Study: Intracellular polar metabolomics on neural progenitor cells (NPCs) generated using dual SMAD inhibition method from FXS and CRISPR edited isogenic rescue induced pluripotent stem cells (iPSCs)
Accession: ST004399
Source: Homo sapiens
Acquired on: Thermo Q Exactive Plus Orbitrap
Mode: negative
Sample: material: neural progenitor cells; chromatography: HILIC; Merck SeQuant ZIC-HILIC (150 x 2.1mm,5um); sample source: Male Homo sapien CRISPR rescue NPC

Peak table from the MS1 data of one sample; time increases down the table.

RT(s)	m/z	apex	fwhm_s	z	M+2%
477	118.003	9.9e4	16	-	-
477	138.055	9.3e4	26	-	-
477	245.043	9.1e4	13	-	-
477	96.044	8.5e4	40	-	-
477	110.043	8.0e4	9	-	-
477	135.019	7.9e4	7	-	-
477	155.045	7.1e4	9	-	-
477	137.046	6.6e4	7	-	-
477	271.103	6.6e4	7	-	-
479	122.975	3.3e5	14	-	-
479	292.892	2.8e5	19	-	-
479	93.044	1.0e5	13	-	-
479	185.111	8.7e4	17	-	-
479	88.003	8.4e4	14	-	-
479	307.115	8.2e4	13	1	-
479	94.950	7.4e4	17	-	-
479	100.003	6.9e4	6	-	-
480	130.061	2.9e5	10	-	-
480	135.970	2.6e5	36	-	-
480	156.943	1.9e5	13	-	-
480	194.905	1.8e5	24	-	-
480	94.982	1.7e5	11	-	-
480	190.035	1.3e5	33	-	-
480	174.961	1.0e5	13	-	-
480	359.120	6.3e4	10	-	-
480	158.081	6.2e4	6	-	-
481	155.946	2.6e5	13	-	-
481	298.990	1.8e5	11	-	-
481	116.927	1.8e5	21	-	-
481	221.012	1.3e5	14	-	-
481	239.023	1.2e5	5	-	-
481	125.899	9.1e4	6	-	-
481	135.011	8.6e4	14	-	-
482	237.091	2.1e5	19	-	-
483	173.957	5.7e5	14	-	-
483	191.019	5.1e5	56	-	-
483	174.954	4.2e5	16	-	-
483	367.105	3.8e5	12	1	-
483	239.140	2.6e5	27	1	-
483	120.995	1.9e5	11	-	-
483	72.992	1.7e5	41	-	-
483	118.979	1.6e5	14	-	-
483	148.990	1.4e5	13	-	-
483	212.093	1.3e5	11	-	-
483	180.033	9.6e4	7	-	-
483	366.109	9.6e4	13	-	-
483	178.072	8.2e4	23	-	-
483	163.039	7.0e4	6	-	-
483	156.066	6.5e4	17	-	-
484	93.033	5.2e5	41	-	-
484	150.066	3.6e5	36	-	-
484	108.019	3.5e5	10	-	-
484	112.050	2.9e5	27	-	-
484	135.055	1.8e5	30	-	-
484	123.019	1.5e5	9	-	-
484	152.045	1.4e5	13	-	-
484	134.071	1.4e5	10	-	-
484	114.027	1.2e5	23	-	-
484	158.071	1.1e5	7	-	-
484	199.073	1.1e5	10	-	-
484	138.030	1.0e5	6	-	-
484	102.026	9.8e4	11	-	-
484	280.979	9.1e4	13	-	-
484	185.046	8.2e4	14	-	-
484	132.041	7.2e4	11	-	-
484	201.089	6.8e4	6	-	-
486	158.045	6.2e5	13	-	-
486	133.051	6.1e5	13	-	-
486	176.055	6.1e5	10	-	-
486	208.985	4.9e5	36	-	-
486	173.045	3.6e5	19	-	-
486	187.062	3.6e5	31	-	-
486	162.066	3.6e5	13	-	-
486	144.056	3.3e5	33	-	-
486	177.077	3.0e5	31	-	-
486	116.024	2.8e5	11	-	-
486	146.071	2.6e5	33	-	-
486	133.040	2.6e5	31	-	-
486	119.024	2.5e5	31	-	-
486	228.089	1.9e5	6	-	-
486	191.056	1.7e5	41	-	-
486	89.013	1.7e5	11	-	-
486	158.035	1.6e5	11	-	-
486	164.045	1.6e5	9	-	-
486	119.060	1.6e5	13	-	-
486	133.059	1.6e5	26	-	-
486	174.066	1.5e5	7	-	-
486	169.051	1.5e5	24	-	-
486	120.019	1.2e5	11	-	-
486	164.082	1.2e5	21	-	-
486	142.040	1.1e5	7	-	-
486	162.077	1.1e5	7	-	-
486	203.020	1.1e5	6	-	-
486	240.089	1.1e5	9	-	-
486	176.046	1.0e5	7	-	-
486	165.077	1.0e5	9	-	-
486	224.094	9.7e4	6	-	-
486	269.116	9.5e4	6	-	-
486	251.105	9.2e4	29	-	-
486	222.078	8.8e4	4	-	-
